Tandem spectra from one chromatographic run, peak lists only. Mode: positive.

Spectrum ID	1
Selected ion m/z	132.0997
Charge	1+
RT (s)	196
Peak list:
    50.980(6%)
    58.024(100%)
    59.034(6%)
    60.029(4%)
    60.037(3%)
    64.997(9%)
    66.978(1%)
    76.994(17%)
    79.009(6%)
    89.093(1%)
    91.006(11%)
    92.006(5%)
    103.007(2%)
    116.007(2%)
END

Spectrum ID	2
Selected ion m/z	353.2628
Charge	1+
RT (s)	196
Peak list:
    54.978(82%)
    55.013(100%)
    56.992(47%)
    57.029(92%)
    67.010(39%)
    69.025(83%)
    79.008(31%)
    81.024(73%)
    83.001(48%)
    83.039(38%)
    93.022(52%)
    95.036(29%)
    97.054(17%)
    110.053(34%)
END

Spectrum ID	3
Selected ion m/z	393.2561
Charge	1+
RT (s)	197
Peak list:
    67.012(100%)
    68.986(36%)
    81.021(64%)
    91.999(35%)
    92.987(33%)
    99.052(53%)
    117.017(79%)
    137.010(35%)
    144.036(35%)
    145.011(60%)
    191.018(45%)
    210.044(39%)
    231.039(40%)
    232.118(64%)
END

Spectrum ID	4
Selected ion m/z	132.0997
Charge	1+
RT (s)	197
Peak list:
    50.982(10%)
    51.993(3%)
    53.000(6%)
    57.015(4%)
    58.024(100%)
    59.029(7%)
    60.040(9%)
    64.997(7%)
    76.995(13%)
    78.000(3%)
    79.010(6%)
    91.006(13%)
    93.008(6%)
    115.013(6%)
END

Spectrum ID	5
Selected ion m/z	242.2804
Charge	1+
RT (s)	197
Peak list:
    55.012(20%)
    57.028(100%)
    58.034(17%)
    59.029(15%)
    71.042(39%)
    73.018(10%)
    79.008(27%)
    83.996(21%)
    95.036(15%)
    102.993(10%)
    103.004(11%)
    117.018(12%)
    165.014(24%)
    200.023(12%)
END

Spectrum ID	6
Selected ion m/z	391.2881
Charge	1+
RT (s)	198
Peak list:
    58.022(21%)
    70.968(21%)
    81.023(28%)
    107.035(28%)
    107.998(20%)
    109.053(18%)
    119.034(19%)
    137.016(100%)
    139.021(29%)
    147.027(45%)
    186.995(35%)
    193.018(22%)
    235.056(19%)
    236.049(22%)
END

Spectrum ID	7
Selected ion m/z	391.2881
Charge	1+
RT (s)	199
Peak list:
    55.014(47%)
    56.991(73%)
    58.024(60%)
    70.020(83%)
    76.994(96%)
    81.028(52%)
    93.022(70%)
    95.036(48%)
    107.965(45%)
    137.016(100%)
    147.061(50%)
    153.047(55%)
    209.017(46%)
    227.990(44%)
END

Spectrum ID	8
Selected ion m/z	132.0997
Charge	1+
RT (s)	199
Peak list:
    50.985(13%)
    52.999(7%)
    55.016(4%)
    58.024(100%)
    59.028(10%)
    62.983(3%)
    64.996(12%)
    76.995(29%)
    77.996(8%)
    79.005(4%)
    91.007(18%)
    115.004(3%)
    116.007(3%)
    117.018(5%)
END

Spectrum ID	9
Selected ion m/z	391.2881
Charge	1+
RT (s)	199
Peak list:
    55.014(69%)
    69.026(58%)
    81.024(100%)
    83.038(73%)
    97.018(45%)
    106.995(64%)
    122.060(52%)
    131.030(59%)
    137.021(93%)
    145.012(56%)
    159.056(44%)
    173.067(68%)
    179.021(42%)
    184.004(39%)
END

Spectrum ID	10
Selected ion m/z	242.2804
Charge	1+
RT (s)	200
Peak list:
    57.028(100%)
    58.031(31%)
    67.010(16%)
    71.042(25%)
    81.024(13%)
    91.005(35%)
    93.023(31%)
    95.995(14%)
    105.021(29%)
    107.034(14%)
    116.020(15%)
    145.052(16%)
    159.012(25%)
    203.029(18%)
END

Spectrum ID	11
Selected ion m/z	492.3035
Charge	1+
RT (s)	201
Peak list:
    54.979(47%)
    57.032(46%)
    60.001(58%)
    67.015(80%)
    71.006(56%)
    86.049(92%)
    97.018(73%)
    105.021(63%)
    114.983(100%)
    145.050(67%)
    160.072(64%)
    175.056(80%)
    184.016(58%)
    448.272(73%)
END

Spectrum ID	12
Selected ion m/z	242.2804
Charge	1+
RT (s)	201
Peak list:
    55.011(11%)
    56.995(10%)
    57.028(100%)
    63.886(8%)
    67.013(6%)
    68.989(4%)
    76.991(7%)
    91.008(14%)
    105.021(5%)
    115.000(3%)
    129.020(4%)
    146.955(5%)
    182.050(4%)
    201.065(7%)
END

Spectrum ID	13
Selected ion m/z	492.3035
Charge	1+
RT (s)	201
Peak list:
    54.975(100%)
    69.027(76%)
    93.019(56%)
    104.060(83%)
    109.011(42%)
    126.983(40%)
    137.005(38%)
    145.048(59%)
    149.040(37%)
    190.073(40%)
    238.991(50%)
    239.139(36%)
    278.190(46%)
    448.265(50%)
END

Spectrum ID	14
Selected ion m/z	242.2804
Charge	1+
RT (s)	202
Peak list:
    55.052(20%)
    57.070(100%)
    58.071(4%)
    67.051(6%)
    81.069(4%)
    91.052(13%)
    93.071(3%)
    107.082(7%)
    121.099(6%)
    122.095(5%)
    132.090(3%)
    141.065(6%)
    143.081(9%)
    159.115(10%)
END

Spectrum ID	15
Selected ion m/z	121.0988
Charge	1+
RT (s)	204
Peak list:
    50.984(17%)
    51.979(25%)
    53.000(44%)
    59.025(18%)
    64.997(32%)
    66.002(16%)
    66.988(100%)
    76.994(50%)
    79.009(37%)
    81.027(14%)
    88.993(12%)
    91.007(31%)
    93.991(26%)
    107.018(14%)
END

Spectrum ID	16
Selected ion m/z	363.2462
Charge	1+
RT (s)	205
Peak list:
    54.980(48%)
    79.962(43%)
    81.022(100%)
    83.000(45%)
    83.037(44%)
    105.018(60%)
    110.992(63%)
    131.034(76%)
    142.976(61%)
    149.025(58%)
    159.069(47%)
    215.034(60%)
    253.097(56%)
    275.116(44%)
END

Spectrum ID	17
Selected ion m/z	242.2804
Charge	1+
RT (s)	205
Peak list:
    53.995(15%)
    55.012(39%)
    55.894(9%)
    57.029(100%)
    58.032(17%)
    70.017(19%)
    84.000(10%)
    95.040(17%)
    117.016(33%)
    119.034(12%)
    129.013(13%)
    141.017(10%)
    154.023(16%)
    189.021(20%)
END

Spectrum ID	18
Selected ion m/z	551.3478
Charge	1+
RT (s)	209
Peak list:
    55.025(8%)
    61.080(5%)
    83.007(6%)
    98.029(7%)
    104.105(8%)
    109.097(6%)
    123.112(8%)
    133.106(5%)
    159.109(5%)
    171.061(6%)
    187.145(6%)
    287.141(8%)
    465.238(5%)
    551.354(100%)
END

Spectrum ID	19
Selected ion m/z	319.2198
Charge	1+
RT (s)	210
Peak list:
    55.013(88%)
    57.027(71%)
    81.026(100%)
    83.041(51%)
    91.008(94%)
    93.022(49%)
    105.021(60%)
    123.050(65%)
    132.992(62%)
    133.998(49%)
    143.034(44%)
    163.005(47%)
    175.005(49%)
    248.932(48%)
END

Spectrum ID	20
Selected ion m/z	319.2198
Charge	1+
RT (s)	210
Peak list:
    55.015(57%)
    67.012(100%)
    68.988(79%)
    81.024(86%)
    82.977(67%)
    105.004(93%)
    105.973(62%)
    118.984(56%)
    132.996(64%)
    133.035(74%)
    179.070(72%)
    191.067(71%)
    203.033(80%)
    223.049(61%)
END

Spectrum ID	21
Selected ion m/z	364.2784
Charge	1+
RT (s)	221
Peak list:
    61.010(38%)
    67.051(62%)
    69.068(31%)
    72.079(33%)
    83.049(31%)
    109.052(100%)
    109.097(50%)
    120.973(43%)
    122.060(46%)
    133.012(26%)
    145.101(25%)
    149.002(32%)
    150.084(55%)
    234.142(75%)
END

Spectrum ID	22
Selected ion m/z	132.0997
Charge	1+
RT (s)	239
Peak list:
    51.020(4%)
    55.934(6%)
    58.064(100%)
    59.067(12%)
    61.081(5%)
    77.038(4%)
    78.044(10%)
    91.055(3%)
    120.057(2%)
END

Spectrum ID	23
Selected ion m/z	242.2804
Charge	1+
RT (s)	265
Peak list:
    55.056(8%)
    57.069(100%)
    59.073(27%)
    61.008(9%)
    85.023(10%)
    91.051(14%)
    105.041(9%)
    115.051(22%)
    130.077(6%)
    143.084(12%)
    175.090(9%)
    199.071(15%)
    229.057(6%)
END

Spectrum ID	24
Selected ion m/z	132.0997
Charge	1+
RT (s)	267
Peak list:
    58.065(100%)
    59.070(8%)
    60.077(7%)
    63.020(2%)
    65.041(11%)
    74.058(11%)
    77.036(2%)
    79.052(5%)
    91.055(5%)
    120.082(5%)
END

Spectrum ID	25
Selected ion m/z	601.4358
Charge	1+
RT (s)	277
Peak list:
    110.031(21%)
    123.039(13%)
    166.095(13%)
    178.056(29%)
    221.073(12%)
    235.130(100%)
    236.129(16%)
    247.126(28%)
    249.145(12%)
    347.254(39%)
    472.306(14%)
    494.414(16%)
    523.253(12%)
    601.432(16%)
END

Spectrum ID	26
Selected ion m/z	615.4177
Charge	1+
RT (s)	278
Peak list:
    57.033(13%)
    81.072(4%)
    87.042(6%)
    95.083(3%)
    217.080(3%)
    219.096(5%)
    221.079(5%)
    245.151(6%)
    259.134(5%)
    260.134(6%)
    261.144(100%)
    262.148(16%)
    263.145(3%)
    275.160(3%)
END

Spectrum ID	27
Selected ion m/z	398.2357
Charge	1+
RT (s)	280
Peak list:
    58.036(21%)
    83.084(32%)
    91.054(39%)
    131.088(16%)
    150.097(46%)
    160.127(21%)
    164.145(100%)
    199.060(9%)
    219.085(35%)
    230.122(8%)
    232.166(18%)
    257.086(32%)
    313.173(12%)
    383.214(26%)
END

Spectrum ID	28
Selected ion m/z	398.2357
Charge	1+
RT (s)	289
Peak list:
    67.054(33%)
    71.083(18%)
    86.072(10%)
    91.053(100%)
    105.067(44%)
    111.040(25%)
    113.023(25%)
    135.088(40%)
    145.097(36%)
    213.162(16%)
    313.169(78%)
END

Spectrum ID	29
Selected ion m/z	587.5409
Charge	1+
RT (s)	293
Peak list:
    165.089(6%)
    262.252(5%)
    333.198(6%)
    435.199(6%)
    479.238(4%)
    486.387(1%)
    532.444(3%)
    587.542(100%)
END

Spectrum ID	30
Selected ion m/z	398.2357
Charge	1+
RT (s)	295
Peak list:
    81.032(9%)
    81.069(16%)
    143.071(19%)
    214.169(5%)
    268.190(6%)
    398.239(100%)
END

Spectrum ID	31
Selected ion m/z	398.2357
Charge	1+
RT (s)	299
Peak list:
    57.068(74%)
    91.051(82%)
    107.086(26%)
    109.064(41%)
    143.087(21%)
    159.798(55%)
    174.098(100%)
    320.133(39%)
    384.217(21%)
END

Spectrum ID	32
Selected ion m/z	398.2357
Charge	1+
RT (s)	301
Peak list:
    83.089(100%)
    86.059(40%)
    91.053(51%)
    92.056(13%)
    133.081(11%)
    154.824(12%)
    204.123(20%)
    289.153(50%)
    313.173(26%)
END

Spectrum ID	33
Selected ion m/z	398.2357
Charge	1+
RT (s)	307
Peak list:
    67.052(59%)
    91.053(16%)
    107.083(42%)
    147.103(100%)
    161.128(16%)
    173.128(25%)
    311.190(7%)
    313.167(28%)
    328.294(38%)
    396.188(17%)
END

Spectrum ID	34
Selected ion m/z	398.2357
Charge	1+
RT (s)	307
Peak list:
    55.053(25%)
    65.036(5%)
    67.014(19%)
    81.068(32%)
    91.056(15%)
    95.079(8%)
    112.087(18%)
    192.104(8%)
    235.147(11%)
    321.159(3%)
    356.204(6%)
    398.239(100%)
END

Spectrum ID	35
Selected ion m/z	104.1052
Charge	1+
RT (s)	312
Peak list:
    51.026(18%)
    56.049(9%)
    58.066(100%)
    74.921(5%)
END

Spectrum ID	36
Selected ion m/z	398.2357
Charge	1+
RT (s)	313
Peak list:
    67.014(40%)
    91.054(100%)
    121.061(13%)
    135.003(56%)
    225.163(25%)
    267.997(6%)
    311.181(56%)
    383.240(30%)
END

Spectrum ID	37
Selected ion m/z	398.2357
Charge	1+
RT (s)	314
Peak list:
    86.002(100%)
    94.064(28%)
    295.203(45%)
END

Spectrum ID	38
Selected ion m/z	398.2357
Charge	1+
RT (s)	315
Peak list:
    69.032(3%)
    91.055(12%)
    112.082(4%)
    147.077(13%)
    280.077(3%)
    353.235(4%)
    398.240(100%)
END

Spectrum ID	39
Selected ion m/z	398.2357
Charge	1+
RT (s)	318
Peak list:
    57.034(7%)
    91.053(50%)
    123.112(20%)
    179.094(14%)
    189.128(21%)
    204.103(9%)
    398.239(100%)
END

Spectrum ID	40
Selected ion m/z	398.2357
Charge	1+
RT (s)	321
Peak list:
    61.011(19%)
    64.978(11%)
    73.030(35%)
    91.052(16%)
    137.058(17%)
    139.072(9%)
    165.072(13%)
    182.106(21%)
    313.174(14%)
    398.240(100%)
END

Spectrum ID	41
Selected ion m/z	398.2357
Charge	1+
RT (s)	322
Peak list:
    71.086(13%)
    90.978(7%)
    91.054(11%)
    236.151(8%)
    295.180(14%)
    331.323(10%)
    353.222(15%)
    398.241(100%)
END

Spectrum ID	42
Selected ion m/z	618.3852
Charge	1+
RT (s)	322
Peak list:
    111.113(4%)
    119.082(4%)
    189.163(5%)
    240.065(14%)
    242.080(9%)
    278.077(4%)
    291.087(4%)
    414.216(5%)
    428.216(5%)
    430.236(18%)
    431.237(7%)
    527.351(5%)
    573.372(6%)
    618.393(100%)
END

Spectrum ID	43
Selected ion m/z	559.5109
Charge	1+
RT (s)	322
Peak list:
    154.080(4%)
    154.093(4%)
    197.130(9%)
    199.110(6%)
    276.104(4%)
    333.162(4%)
    389.220(7%)
    419.291(7%)
    457.276(8%)
    515.309(14%)
    529.354(5%)
    534.382(6%)
    543.364(6%)
    559.510(100%)
END

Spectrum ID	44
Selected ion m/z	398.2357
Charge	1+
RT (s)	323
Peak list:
    83.086(19%)
    85.999(6%)
    91.057(24%)
    398.239(100%)
END

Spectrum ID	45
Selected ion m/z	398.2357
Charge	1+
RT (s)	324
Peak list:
    60.047(8%)
    73.026(12%)
    81.070(24%)
    85.997(14%)
    91.054(47%)
    92.058(19%)
    121.059(11%)
    129.988(7%)
    178.085(13%)
    193.182(19%)
    197.996(15%)
    228.138(12%)
    256.168(21%)
    398.241(100%)
END

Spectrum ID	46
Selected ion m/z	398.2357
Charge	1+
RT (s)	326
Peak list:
    91.054(9%)
    92.060(9%)
    93.069(6%)
    107.069(16%)
    107.089(6%)
    162.994(3%)
    309.137(6%)
    380.290(11%)
    383.211(15%)
    398.239(100%)
END

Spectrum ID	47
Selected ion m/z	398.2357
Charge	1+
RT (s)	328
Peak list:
    89.061(6%)
    91.054(21%)
    135.084(10%)
    283.259(6%)
    311.200(2%)
    320.658(8%)
    396.188(2%)
    398.238(100%)
END

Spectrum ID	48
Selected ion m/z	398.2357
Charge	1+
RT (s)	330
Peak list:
    55.054(28%)
    67.012(26%)
    90.981(17%)
    91.053(58%)
    158.100(13%)
    185.130(12%)
    187.110(16%)
    302.250(11%)
    306.810(6%)
    398.237(100%)
END

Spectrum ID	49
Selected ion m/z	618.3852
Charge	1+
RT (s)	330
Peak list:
    81.066(4%)
    96.087(6%)
    119.085(5%)
    139.034(7%)
    240.060(10%)
    242.076(6%)
    267.170(6%)
    306.119(5%)
    428.221(9%)
    429.230(7%)
    430.235(29%)
    431.233(19%)
    573.367(5%)
    618.391(100%)
END

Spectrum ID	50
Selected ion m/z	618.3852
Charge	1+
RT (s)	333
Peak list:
    85.062(7%)
    191.171(8%)
    240.069(20%)
    241.070(12%)
    254.081(8%)
    292.094(14%)
    294.277(6%)
    377.263(10%)
    415.061(8%)
    428.231(11%)
    429.232(8%)
    430.237(20%)
    574.348(6%)
    618.393(100%)
END

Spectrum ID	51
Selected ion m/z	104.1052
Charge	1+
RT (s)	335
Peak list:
    58.065(100%)
    60.079(20%)
    60.355(3%)
    75.424(2%)
    77.036(14%)
END

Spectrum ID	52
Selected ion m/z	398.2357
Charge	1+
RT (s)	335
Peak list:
    58.070(1%)
    91.057(6%)
    98.067(9%)
    145.097(19%)
    158.128(8%)
    159.116(13%)
    232.174(5%)
    311.191(3%)
    398.238(100%)
END

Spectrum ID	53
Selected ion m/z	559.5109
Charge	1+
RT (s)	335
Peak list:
    135.004(26%)
    141.064(13%)
    154.084(16%)
    156.145(12%)
    177.092(36%)
    183.107(19%)
    243.302(20%)
    388.115(26%)
    413.229(8%)
    457.263(12%)
    513.342(48%)
    515.324(15%)
    516.311(9%)
    559.519(100%)
END

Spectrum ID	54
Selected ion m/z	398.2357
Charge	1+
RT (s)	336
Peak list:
    81.073(5%)
    91.055(34%)
    135.089(6%)
    283.256(7%)
    313.192(7%)
    353.242(5%)
    398.236(100%)
END

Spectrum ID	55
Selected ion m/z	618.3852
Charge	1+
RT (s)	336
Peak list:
    81.072(10%)
    84.043(9%)
    119.087(10%)
    121.062(8%)
    129.987(9%)
    133.099(9%)
    176.073(8%)
    228.061(10%)
    242.077(12%)
    377.254(11%)
    430.240(18%)
    431.231(10%)
    573.357(11%)
    618.394(100%)
END

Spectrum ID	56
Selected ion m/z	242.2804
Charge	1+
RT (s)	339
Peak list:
    57.070(100%)
    71.088(2%)
    85.033(6%)
    111.091(8%)
    130.064(2%)
    153.117(13%)
    180.086(1%)
    211.061(2%)
END

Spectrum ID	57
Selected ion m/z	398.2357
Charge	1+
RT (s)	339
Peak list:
    176.151(17%)
    184.989(10%)
    235.089(2%)
    283.261(7%)
    311.176(7%)
    340.302(3%)
    379.352(16%)
    382.205(3%)
    383.216(7%)
    398.238(100%)
END

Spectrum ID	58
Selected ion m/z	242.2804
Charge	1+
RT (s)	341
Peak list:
    57.069(100%)
    57.425(3%)
    175.086(33%)
END

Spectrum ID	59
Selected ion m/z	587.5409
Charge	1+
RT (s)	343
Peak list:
    57.072(13%)
    70.884(5%)
    83.086(68%)
    88.022(12%)
    89.057(82%)
    178.118(39%)
    265.095(24%)
    278.279(72%)
    469.260(20%)
    544.359(10%)
    545.360(28%)
    587.548(100%)
END

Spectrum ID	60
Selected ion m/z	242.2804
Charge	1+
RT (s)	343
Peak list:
    55.041(72%)
    57.068(100%)
    81.060(62%)
    186.115(32%)
    197.140(61%)
END

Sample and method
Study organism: Marine sponges, algae and tunicates
Preparation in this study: Ethanol extracts partitioned with n-BuOH, analysed by UPLC-QTOF-MS/MS (Agilent 6545); pure compounds run as authentic standards.
Study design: The study prioritised one sponge extract containing a new alkaloid family.
Material: marine sponge n-BuOH extract
Extract: n-BuOH partition of EtOH extract
Method: UPLC-QTOF MS/MS, Agilent 6545
Dataset: Marine Specimens Lab
Repository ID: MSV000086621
